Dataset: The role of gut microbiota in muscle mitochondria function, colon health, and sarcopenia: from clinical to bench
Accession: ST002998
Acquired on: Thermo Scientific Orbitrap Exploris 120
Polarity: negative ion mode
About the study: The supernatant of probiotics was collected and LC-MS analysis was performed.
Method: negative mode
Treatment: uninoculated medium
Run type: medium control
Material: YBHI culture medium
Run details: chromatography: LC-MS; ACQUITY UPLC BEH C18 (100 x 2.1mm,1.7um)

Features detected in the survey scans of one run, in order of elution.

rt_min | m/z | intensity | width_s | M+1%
1.77 | 293.1 | 1.4e6 | 5 | -
1.77 | 398.2 | 1.2e6 | 7 | -
1.77 | 157.0 | 1.2e6 | 13 | -
1.77 | 172.1 | 1.2e6 | 7 | -
1.77 | 400.2 | 9.8e5 | 4 | -
1.77 | 289.1 | 8.5e5 | 7 | -
1.77 | 456.2 | 8.4e5 | 3 | -
1.77 | 377.1 | 7.8e5 | 3 | -
1.77 | 418.2 | 4.1e5 | 6 | -
1.77 | 439.2 | 4.0e5 | 5 | -
1.77 | 633.4 | 3.9e5 | 3 | 59
1.77 | 298.2 | 3.6e5 | 7 | -
1.77 | 395.1 | 3.4e5 | 5 | -
1.77 | 500.3 | 3.1e5 | 6 | -
1.77 | 123.0 | 2.8e5 | 17 | -
1.77 | 420.2 | 2.8e5 | 6 | -
1.77 | 685.5 | 2.4e5 | 3 | -
1.77 | 79.0 | 2.2e5 | 7 | -
1.77 | 569.2 | 1.9e5 | 5 | -
1.77 | 80.0 | 1.6e5 | 16 | -
1.77 | 124.0 | 1.4e5 | 3 | -
1.78 | 246.1 | 1.5e6 | 3 | -
1.78 | 224.0 | 9.7e5 | 4 | -
1.78 | 142.0 | 5.2e5 | 15 | -
1.78 | 549.3 | 3.7e5 | 6 | -
1.78 | 703.4 | 3.0e5 | 3 | -
1.78 | 476.3 | 1.6e5 | 5 | -
1.79 | 208.1 | 5.2e5 | 5 | -
1.79 | 283.3 | 5.0e5 | 6 | -
1.79 | 204.1 | 3.4e5 | 3 | -
1.79 | 448.1 | 1.7e5 | 3 | -
1.81 | 348.2 | 2.4e6 | 4 | 25
1.81 | 384.2 | 1.5e6 | 4 | 17
1.81 | 100.0 | 1.4e6 | 8 | -
1.81 | 534.3 | 9.2e5 | 3 | 29
1.81 | 175.0 | 8.4e5 | 10 | -
1.81 | 457.2 | 8.4e5 | 4 | -
1.81 | 255.2 | 7.9e5 | 11 | -
1.81 | 419.2 | 7.2e5 | 9 | -
1.81 | 303.1 | 5.0e5 | 5 | -
1.81 | 585.2 | 4.8e5 | 4 | -
1.81 | 74.0 | 3.1e5 | 11 | -
1.82 | 247.0 | 2.1e6 | 3 | -
1.82 | 460.1 | 1.7e6 | 4 | 26
1.82 | 144.0 | 1.4e6 | 9 | -
1.82 | 156.0 | 1.1e6 | 9 | -
1.82 | 195.1 | 8.7e5 | 3 | -
1.82 | 554.3 | 5.8e5 | 4 | -
1.82 | 323.1 | 2.9e5 | 7 | -
1.82 | 211.0 | 2.6e5 | 11 | -
1.82 | 480.1 | 2.6e5 | 5 | -
1.82 | 481.2 | 2.5e5 | 3 | -
1.82 | 135.9 | 2.4e5 | 16 | -
1.82 | 580.2 | 2.0e5 | 3 | -
1.82 | 474.2 | 1.4e5 | 3 | -
1.83 | 187.1 | 2.2e6 | 3 | -
1.83 | 477.3 | 6.3e5 | 7 | 35
1.83 | 190.0 | 5.3e5 | 3 | -
1.83 | 686.3 | 3.8e5 | 3 | -
1.83 | 666.3 | 3.3e5 | 3 | -
1.83 | 604.4 | 2.8e5 | 5 | -
1.83 | 483.2 | 2.6e5 | 7 | -
1.83 | 539.2 | 2.6e5 | 6 | 39
1.83 | 345.2 | 2.4e5 | 10 | -
1.83 | 281.2 | 2.2e5 | 11 | -
1.83 | 606.4 | 1.7e5 | 3 | -
1.83 | 550.3 | 1.6e5 | 7 | -
1.84 | 443.2 | 2.3e6 | 4 | 31
1.84 | 182.1 | 2.0e6 | 7 | -
1.84 | 525.3 | 1.5e6 | 3 | -
1.84 | 507.3 | 1.4e6 | 3 | -
1.84 | 487.4 | 1.4e6 | 3 | -
1.84 | 197.0 | 1.4e6 | 7 | -
1.84 | 99.0 | 1.2e6 | 6 | -
1.84 | 275.1 | 9.9e5 | 4 | -
1.84 | 281.1 | 9.1e5 | 5 | -
1.84 | 441.3 | 8.5e5 | 3 | -
1.84 | 501.3 | 7.0e5 | 10 | -
1.84 | 325.2 | 4.6e5 | 7 | -
1.84 | 547.2 | 3.9e5 | 5 | -
1.84 | 580.3 | 3.8e5 | 3 | -
1.84 | 138.0 | 3.8e5 | 3 | -
1.84 | 114.1 | 3.5e5 | 23 | -
1.84 | 210.1 | 3.2e5 | 5 | -
1.84 | 509.3 | 3.0e5 | 5 | -
1.84 | 552.3 | 2.9e5 | 5 | -
1.84 | 430.2 | 2.5e5 | 13 | -
1.84 | 610.3 | 2.0e5 | 5 | -
1.84 | 494.3 | 1.6e5 | 5 | -
1.84 | 405.2 | 1.6e5 | 6 | -
1.85 | 337.1 | 2.3e6 | 3 | -
1.85 | 505.3 | 2.2e6 | 3 | 27
1.85 | 338.1 | 2.1e6 | 4 | -
1.85 | 319.1 | 2.0e6 | 3 | -
1.85 | 523.3 | 1.8e6 | 3 | 23
1.85 | 561.3 | 1.3e6 | 3 | 40
1.85 | 297.1 | 1.2e6 | 4 | -
1.85 | 578.3 | 1.2e6 | 3 | 21
1.85 | 616.3 | 6.8e5 | 4 | 37
1.85 | 560.3 | 5.7e5 | 4 | -
1.85 | 543.3 | 5.5e5 | 3 | -
1.85 | 84.0 | 5.1e5 | 20 | -
1.85 | 282.1 | 4.6e5 | 3 | -
1.85 | 83.0 | 3.5e5 | 10 | -
1.85 | 108.0 | 3.3e5 | 3 | -
1.85 | 600.3 | 2.8e5 | 5 | -
1.85 | 519.2 | 2.6e5 | 8 | -
1.85 | 548.3 | 2.5e5 | 5 | -
1.85 | 453.1 | 1.8e5 | 5 | -
1.85 | 152.0 | 1.4e5 | 7 | -
1.86 | 472.2 | 3.7e5 | 6 | -
1.86 | 652.3 | 3.3e5 | 4 | -
1.86 | 632.4 | 3.1e5 | 3 | -
1.86 | 238.1 | 2.6e5 | 5 | -
1.86 | 150.0 | 1.7e5 | 20 | -
1.87 | 155.0 | 2.6e6 | 3 | -
1.87 | 367.1 | 1.9e6 | 6 | 26
1.87 | 358.1 | 1.7e6 | 3 | 32
1.87 | 496.2 | 1.5e6 | 4 | -
1.87 | 225.1 | 1.4e6 | 3 | -
1.87 | 650.3 | 9.1e5 | 3 | 33
1.87 | 163.0 | 6.1e5 | 6 | -
1.87 | 308.1 | 5.6e5 | 4 | -
1.87 | 139.1 | 3.7e5 | 3 | -
1.87 | 572.3 | 2.2e5 | 9 | -
1.87 | 256.2 | 1.7e5 | 8 | -
1.87 | 574.3 | 1.4e5 | 5 | -
1.88 | 71.0 | 2.6e6 | 7 | -
1.88 | 278.1 | 1.8e6 | 5 | -
1.88 | 131.0 | 1.4e6 | 9 | -
1.88 | 467.3 | 1.4e6 | 6 | -
1.88 | 777.4 | 1.3e6 | 3 | 45
1.88 | 119.0 | 1.3e6 | 15 | -
1.88 | 363.1 | 1.1e6 | 3 | -
1.88 | 473.3 | 1.1e6 | 5 | 17
1.88 | 143.0 | 9.8e5 | 6 | -
1.88 | 546.2 | 9.6e5 | 3 | -
1.88 | 563.2 | 8.4e5 | 5 | -
1.88 | 503.3 | 7.8e5 | 4 | 22
1.88 | 409.2 | 7.6e5 | 3 | -
1.88 | 446.1 | 6.4e5 | 3 | 40
1.88 | 149.0 | 6.3e5 | 8 | -
1.88 | 451.2 | 6.3e5 | 3 | -
1.88 | 705.4 | 6.2e5 | 3 | -
1.88 | 283.3 | 5.7e5 | 5 | -
1.88 | 73.0 | 5.6e5 | 26 | -
1.88 | 486.2 | 4.6e5 | 6 | -
1.88 | 620.3 | 4.6e5 | 3 | -
1.88 | 520.2 | 4.6e5 | 3 | 52
1.88 | 590.4 | 4.4e5 | 3 | -
1.88 | 514.2 | 3.9e5 | 3 | -
1.88 | 618.3 | 3.9e5 | 4 | -
1.88 | 723.3 | 3.3e5 | 5 | -
1.88 | 763.4 | 2.9e5 | 4 | -
1.88 | 80.0 | 1.6e5 | 5 | -
1.89 | 101.0 | 3.0e6 | 11 | -
1.89 | 334.1 | 2.4e6 | 4 | -
1.89 | 226.1 | 1.7e6 | 4 | -
1.89 | 270.0 | 1.6e6 | 4 | -
1.89 | 411.1 | 8.2e5 | 3 | -
1.89 | 485.2 | 6.4e5 | 3 | -
1.89 | 495.2 | 4.7e5 | 4 | -
1.89 | 717.4 | 4.4e5 | 3 | -
1.89 | 382.2 | 3.8e5 | 6 | -
1.89 | 566.2 | 3.1e5 | 3 | -
1.89 | 531.2 | 2.6e5 | 7 | -
1.89 | 253.1 | 2.0e5 | 6 | -
1.90 | 352.2 | 2.0e6 | 3 | -
1.90 | 246.1 | 1.7e6 | 4 | -
1.90 | 277.1 | 1.4e6 | 4 | -
1.90 | 357.1 | 1.3e6 | 5 | -
1.90 | 515.2 | 5.3e5 | 6 | -
1.90 | 322.1 | 4.9e5 | 9 | -
1.90 | 508.3 | 4.8e5 | 8 | -
1.90 | 320.2 | 3.6e5 | 5 | -
1.90 | 463.3 | 2.7e5 | 5 | -
1.90 | 284.2 | 2.4e5 | 5 | -
1.92 | 147.0 | 2.0e6 | 10 | -
1.92 | 492.3 | 1.1e6 | 6 | 20
1.92 | 471.3 | 7.9e5 | 7 | -
1.92 | 355.1 | 7.2e5 | 3 | -
1.92 | 255.2 | 6.8e5 | 5 | -
1.92 | 254.1 | 3.5e5 | 3 | -
1.92 | 96.0 | 1.6e5 | 24 | -
1.93 | 406.2 | 1.6e6 | 10 | -
1.93 | 507.2 | 8.7e5 | 3 | -
1.93 | 228.0 | 8.4e5 | 4 | -
1.93 | 296.1 | 5.7e5 | 5 | -
1.93 | 379.2 | 5.5e5 | 6 | -
1.93 | 656.4 | 3.8e5 | 4 | -
1.93 | 551.2 | 1.7e5 | 3 | -
1.94 | 271.1 | 1.5e6 | 3 | -
1.94 | 346.2 | 1.2e6 | 5 | -
1.94 | 682.3 | 1.2e6 | 3 | 40
1.94 | 256.1 | 1.2e6 | 4 | -
1.94 | 330.2 | 7.9e5 | 6 | -
1.94 | 636.3 | 6.3e5 | 4 | 42
1.94 | 385.1 | 5.9e5 | 3 | -
1.94 | 640.3 | 4.9e5 | 4 | 47
1.94 | 655.3 | 4.5e5 | 2 | -
